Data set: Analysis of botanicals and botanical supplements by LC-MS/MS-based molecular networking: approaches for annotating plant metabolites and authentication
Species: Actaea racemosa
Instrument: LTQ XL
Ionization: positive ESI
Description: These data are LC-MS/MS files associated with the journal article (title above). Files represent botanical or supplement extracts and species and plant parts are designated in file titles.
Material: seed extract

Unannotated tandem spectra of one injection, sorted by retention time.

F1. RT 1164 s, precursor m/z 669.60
vs above 60% of base peak: 625.60. m 5-25%: 433.53 451.59. w below 5%: 651.54.

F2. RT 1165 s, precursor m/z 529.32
vs above 60% of base peak: 511.43. s 25-60%: 433.51 451.41 469.59 493.46. m 5-25%: 353.31 377.47 379.43 397.44 411.41 415.51 441.34 471.54 487.84. w below 5%: 227.25 337.36 361.28 393.54 395.47 403.17 429.39 483.63.

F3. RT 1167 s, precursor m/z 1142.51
vs above 60% of base peak: 769.43 908.42. s 25-60%: 705.72 713.27 725.64 726.35 781.62 792.57 910.23 1026.30 1065.26 1098.34 1112.13 1113.24 1128.26. m 5-25%: 642.14 716.53 741.80 759.60 761.38 789.65 864.32 1031.91 1064.11 1095.71 1097.58 1119.64 1122.53.

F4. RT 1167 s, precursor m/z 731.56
vs above 60% of base peak: 671.58 686.67. s 25-60%: 435.56 670.82 687.61 713.56. m 5-25%: 417.52 434.46 452.50 453.53 477.47 494.52 495.60 626.58 627.63 652.59 653.67 669.71 712.55. w below 5%: 219.14 381.45 399.50 416.62 433.37 512.67 616.53 617.51 685.69.

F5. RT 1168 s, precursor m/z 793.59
vs above 60% of base peak: 707.64. s 25-60%: 749.45. m 5-25%: 667.66 706.90 771.16. w below 5%: 667.03 727.99.

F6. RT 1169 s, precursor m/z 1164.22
vs above 60% of base peak: 789.70 790.69. s 25-60%: 705.65 725.83 768.38 769.55 780.63 787.64 788.87 791.41 793.47. m 5-25%: 665.56 683.63 685.65 707.72 709.47 725.16 726.67 727.55 737.62 743.37 745.49 747.57 767.39 770.51 781.77 792.42 1119.68.

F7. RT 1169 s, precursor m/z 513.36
vs above 60% of base peak: 435.52 453.57 495.44. s 25-60%: 381.44. m 5-25%: 399.42 417.44 477.61. w below 5%: 229.28 351.39 363.38 379.42 388.99 395.34 433.44 439.98.

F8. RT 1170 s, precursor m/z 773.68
vs above 60% of base peak: 729.57. m 5-25%: 555.55 669.71 711.66 713.61. w below 5%: 537.62 554.57 668.58 687.71 727.66 755.57.

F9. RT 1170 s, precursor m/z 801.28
vs above 60% of base peak: 741.58 757.39 779.27. s 25-60%: 685.62 726.89 736.05 745.65 769.75 778.60 789.62 790.77. m 5-25%: 665.51 683.64 684.77 697.60 712.69 715.40 716.18 725.66 740.50 743.54 744.63 748.79 749.70 756.57 758.70 783.67 787.79.

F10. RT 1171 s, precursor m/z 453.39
vs above 60% of base peak: 435.52. m 5-25%: 237.10 247.20 311.39 337.37 351.41 365.45 381.38 383.36 407.45 417.53 425.48. w below 5%: 191.34 197.20 229.25 239.24 253.33 271.29 295.29 307.34 319.36 331.25 333.38 339.39 345.57 347.36 379.46 399.52.

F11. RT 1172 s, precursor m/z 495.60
vs above 60% of base peak: 435.40. m 5-25%: 363.30 381.43 417.48 477.51. w below 5%: 453.57.

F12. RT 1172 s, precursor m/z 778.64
vs above 60% of base peak: 769.51. s 25-60%: 725.66. m 5-25%: 551.51 569.60 743.45 771.67. w below 5%: 665.64 683.56 727.57 770.61.

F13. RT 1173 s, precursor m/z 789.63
vs above 60% of base peak: 727.65 745.63 771.56. s 25-60%: 571.58. m 5-25%: 553.62 569.62 570.59 685.69. w below 5%: 552.60.

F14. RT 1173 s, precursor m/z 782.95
vs above 60% of base peak: 707.63 727.57 771.59. s 25-60%: 667.59 738.55 739.44 760.70 772.62. m 5-25%: 668.61 685.64 708.67 717.66 718.30 725.54 728.63 749.47 760.03 769.66 770.78 773.67. w below 5%: 717.01 750.47.

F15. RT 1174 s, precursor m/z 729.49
vs above 60% of base peak: 669.66 685.62 711.54. s 25-60%: 651.62. m 5-25%: 415.47 433.46 451.48 475.47 493.52 607.57 615.44 625.65 667.60 668.78. w below 5%: 397.52 511.66.

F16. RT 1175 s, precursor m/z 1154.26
vs above 60% of base peak: 771.55 787.62. m 5-25%: 727.65 772.59 779.03 779.68 789.67. w below 5%: 569.47 667.62 743.44 769.67 780.52 786.66 788.63.

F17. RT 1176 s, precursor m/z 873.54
vs above 60% of base peak: 569.57 855.60. s 25-60%: 785.64 811.56 813.67 829.67. m 5-25%: 551.54 725.73 767.69 769.57 795.63 837.67. w below 5%: 491.60 509.66 707.74 749.62 787.62.

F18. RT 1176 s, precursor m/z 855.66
vs above 60% of base peak: 551.50 767.65 811.62. s 25-60%: 707.72 749.56. m 5-25%: 491.45 533.65 647.55 689.57 725.79 741.53 751.61 769.61 793.51 795.65 837.59. w below 5%: 635.58 697.48.

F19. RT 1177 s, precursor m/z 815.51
vs above 60% of base peak: 797.50. s 25-60%: 755.47 771.71. m 5-25%: 415.46 433.54 475.44 493.40 711.64 727.55 737.69 753.68 771.05 772.64 773.62 796.82. w below 5%: 451.53 693.55 701.55.

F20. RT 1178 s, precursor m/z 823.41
vs above 60% of base peak: 771.63. s 25-60%: 772.65. m 5-25%: 667.57 727.68 749.27 750.06 769.58 770.90 773.61 778.91 789.74 790.59 801.02 801.74. w below 5%: 569.58 668.67 728.59 737.24 787.58.

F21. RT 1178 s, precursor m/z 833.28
vs above 60% of base peak: 787.64 788.66 789.62 811.48. s 25-60%: 744.67 745.67 770.59 771.61 772.80 790.65 791.64 793.46 810.34 814.40. m 5-25%: 667.60 707.69 725.61 726.89 727.66 728.66 743.59 747.47 749.77 767.10 769.62 785.50 803.35 815.47.

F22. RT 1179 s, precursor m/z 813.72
vs above 60% of base peak: 769.60 771.72 795.61. s 25-60%: 727.61. m 5-25%: 509.66 687.61 707.59 725.61 726.62 751.50 753.54 770.58 772.72. w below 5%: 491.65 551.57 665.43 686.62 767.90 794.41.

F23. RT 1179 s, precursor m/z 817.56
vs above 60% of base peak: 757.55 799.60. s 25-60%: 773.63. m 5-25%: 417.43 435.57 495.52 713.46 729.53 739.55 755.70 793.21. w below 5%: 453.72 477.21 477.93 703.54 711.74 731.45 749.71 798.49.

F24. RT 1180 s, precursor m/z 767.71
vs above 60% of base peak: 723.60. s 25-60%: 549.43 663.48. m 5-25%: 489.34 681.70 707.48. w below 5%: 471.50 531.54 565.54 603.63 705.65 708.66 724.53.

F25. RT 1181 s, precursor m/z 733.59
vs above 60% of base peak: 673.60. m 5-25%: 418.46 419.59 435.46 436.50 437.54 655.60 672.54 715.58. w below 5%: 417.36 455.49 478.52 479.47 495.43 496.60 497.48 671.53 689.60.

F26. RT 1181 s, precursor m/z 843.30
vs above 60% of base peak: 799.67. s 25-60%: 745.77 789.64 790.71 811.70 820.91. m 5-25%: 583.62 589.36 591.54 676.20 723.36 725.70 726.73 739.62 746.74 747.95 755.67 757.37 766.64 772.02 783.81 786.57 787.55 789.00 812.53 821.53 825.73 831.45.

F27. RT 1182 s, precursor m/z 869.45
vs above 60% of base peak: 685.61 825.41. s 25-60%: 783.45. m 5-25%: 565.59 683.62 745.60 767.35 811.51. w below 5%: 547.46 627.58 693.41 781.66 809.47 831.29 840.32 851.61.

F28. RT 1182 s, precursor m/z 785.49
vs above 60% of base peak: 567.49 741.57. s 25-60%: 507.44 681.63 725.56. m 5-25%: 621.47 723.62 767.61. w below 5%: 549.47 699.51.

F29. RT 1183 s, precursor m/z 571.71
vs above 60% of base peak: 511.53 553.55. m 5-25%: 493.59 512.51. w below 5%: 554.54.

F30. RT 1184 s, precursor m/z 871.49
vs above 60% of base peak: 827.54. s 25-60%: 567.63 685.64 811.57 853.60. m 5-25%: 507.56 549.46 687.69 723.64 765.80 767.63 783.58 785.57 793.52 809.66 842.23. w below 5%: 627.77 695.53 746.63 760.21 769.48 812.71 841.40.

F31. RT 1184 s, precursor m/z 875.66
vs above 60% of base peak: 857.62. m 5-25%: 769.81 787.68 813.60 831.66.

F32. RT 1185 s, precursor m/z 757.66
vs above 60% of base peak: 653.57 713.62. s 25-60%: 697.56. m 5-25%: 479.58 521.41 539.54 593.62 671.68.

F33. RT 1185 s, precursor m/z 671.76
vs above 60% of base peak: 627.64. s 25-60%: 435.42. m 5-25%: 259.29 417.40 423.34 451.56 453.45 567.34 611.46 628.58 635.51 641.60 653.52. w below 5%: 200.96 319.36 333.48 612.47 613.62 626.38 654.48.

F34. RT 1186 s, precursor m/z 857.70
vs above 60% of base peak: 769.65 813.62. s 25-60%: 751.65. m 5-25%: 535.55 553.54 709.64 727.63 753.51 771.57 797.73. w below 5%: 691.64 839.72.

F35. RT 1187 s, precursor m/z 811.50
vs above 60% of base peak: 685.57 725.59 767.53. m 5-25%: 643.61. w below 5%: 723.47.

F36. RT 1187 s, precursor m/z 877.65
vs above 60% of base peak: 859.64. m 5-25%: 707.66 747.63 771.82 789.74 815.66 833.63. w below 5%: 771.14 791.67 832.96 857.64 858.56.

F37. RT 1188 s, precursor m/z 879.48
vs above 60% of base peak: 709.61 749.55. s 25-60%: 667.67 835.46. m 5-25%: 707.57 791.46 793.62 861.54. w below 5%: 727.62 767.50.

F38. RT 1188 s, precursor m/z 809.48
vs above 60% of base peak: 723.58. s 25-60%: 683.54 765.59. w below 5%: 764.96.

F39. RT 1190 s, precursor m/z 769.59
vs above 60% of base peak: 725.62. s 25-60%: 665.54. m 5-25%: 551.54 709.57. w below 5%: 491.59 683.70.

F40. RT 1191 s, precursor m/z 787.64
vs above 60% of base peak: 769.65. s 25-60%: 725.65 743.64. m 5-25%: 569.59 683.66. w below 5%: 727.60.

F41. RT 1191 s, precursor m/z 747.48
vs above 60% of base peak: 689.69 703.70 729.51. s 25-60%: 433.58 451.53 669.41 685.57 687.59 688.58. m 5-25%: 397.49 469.99 479.36 493.51 511.42 529.42 607.41 615.04 616.68 633.77 643.70 647.51 661.58 664.92 701.74 705.50 722.18 723.71 733.35.

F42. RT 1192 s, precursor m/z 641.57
vs above 60% of base peak: 525.40 626.61. s 25-60%: 491.51 509.49 611.54 623.60. m 5-25%: 375.33 439.45 473.52 477.47 492.64 510.50 526.56 551.55 612.66 624.66 627.70 641.61. w below 5%: 381.39 451.39 461.54 493.63 495.46 581.59 625.85.

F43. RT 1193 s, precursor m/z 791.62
vs above 60% of base peak: 705.56. s 25-60%: 665.68 747.52 773.63. m 5-25%: 729.48.

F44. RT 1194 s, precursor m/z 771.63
vs above 60% of base peak: 727.58. m 5-25%: 535.54 552.64 553.63 667.72 685.65 711.54. w below 5%: 493.63 551.63 753.70.

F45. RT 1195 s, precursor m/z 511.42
vs above 60% of base peak: 451.46. s 25-60%: 433.54 493.36. m 5-25%: 377.41 379.44 397.41 415.48 475.47. w below 5%: 227.18 335.41 337.36 361.40 405.50 469.55 483.45.

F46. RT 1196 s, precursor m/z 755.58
vs above 60% of base peak: 711.53. s 25-60%: 667.54. m 5-25%: 433.54 451.61.

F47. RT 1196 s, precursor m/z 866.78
vs above 60% of base peak: 767.67 811.52 822.56 833.49 844.50 855.70. s 25-60%: 757.57 778.64 789.51 800.57 856.59. m 5-25%: 551.59 665.58 707.69 725.71 736.58 737.36 747.61 768.64 779.71 801.51 809.67 812.54 813.67 823.22 834.47 845.17 857.67.

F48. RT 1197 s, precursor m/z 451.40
vs above 60% of base peak: 433.45. m 5-25%: 325.26 335.46 361.46 377.39 379.49 381.39 405.38 415.45 423.52. w below 5%: 211.21 239.16 255.08 277.21 307.30 317.41 337.49 345.53 353.40 363.47 391.49 393.50.

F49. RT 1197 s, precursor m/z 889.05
vs above 60% of base peak: 844.79. s 25-60%: 801.66 822.85 823.86 866.50 867.11. m 5-25%: 772.38 779.78 781.67 802.77 814.74 871.60. w below 5%: 584.48 707.79 738.73 760.96 771.52 780.78 792.95 845.81 870.79 874.53.

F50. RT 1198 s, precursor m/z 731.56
vs above 60% of base peak: 671.60. s 25-60%: 435.49. m 5-25%: 399.51 417.38 453.58 477.46 495.52 653.62 687.70 713.50. w below 5%: 361.48 389.49 687.08.

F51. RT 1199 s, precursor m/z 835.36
vs above 60% of base peak: 705.75 791.06 812.98 813.66. s 25-60%: 748.01 748.81 749.84 769.45 770.38 771.93 791.69 817.71. m 5-25%: 667.69 708.59 709.65 715.65 725.50 727.23 756.46 761.54 762.83 773.20 776.84 792.55 795.02 814.96 815.67 824.03.
